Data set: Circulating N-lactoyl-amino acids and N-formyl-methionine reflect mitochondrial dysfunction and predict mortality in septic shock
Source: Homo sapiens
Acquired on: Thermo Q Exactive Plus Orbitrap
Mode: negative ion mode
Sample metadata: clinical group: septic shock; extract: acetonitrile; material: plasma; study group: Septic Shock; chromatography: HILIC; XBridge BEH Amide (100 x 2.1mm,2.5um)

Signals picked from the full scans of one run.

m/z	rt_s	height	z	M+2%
225.070	87	8.0e5	-	-
593.479	87	7.6e5	1	-
295.228	87	7.0e5	-	-
312.823	87	6.0e5	-	-
242.013	87	5.2e5	-	-
583.256	87	4.8e5	-	-
291.125	87	4.8e5	2	-
185.155	87	4.2e5	-	-
269.212	87	4.1e5	-	-
116.934	87	2.5e5	-	-
248.973	87	2.5e5	-	-
267.197	87	2.2e5	-	-
225.060	87	1.5e5	-	-
258.008	87	1.4e5	-	-
265.075	87	9.8e4	-	-
142.051	88	5.8e5	-	-
892.607	88	5.7e5	1	-
232.059	88	3.7e5	-	-
852.613	88	3.0e5	1	-
137.041	88	2.5e5	-	-
309.171	88	1.5e5	-	-
421.223	90	6.4e5	1	-
110.036	90	5.8e5	-	-
205.123	90	3.9e5	-	-
221.155	90	3.6e5	-	-
452.313	90	3.4e5	-	-
164.035	90	3.2e5	-	-
426.297	90	3.1e5	-	-
212.075	90	2.9e5	-	-
847.561	90	2.9e5	1	-
890.592	90	2.8e5	-	-
123.902	90	2.7e5	-	-
159.118	90	2.6e5	-	-
243.196	90	1.7e5	-	-
851.593	90	1.7e5	-	-
482.294	90	1.4e5	-	-
245.093	90	1.4e5	-	-
450.297	90	1.1e5	-	-
96.067	90	1.1e5	-	-
220.147	90	9.7e4	-	-
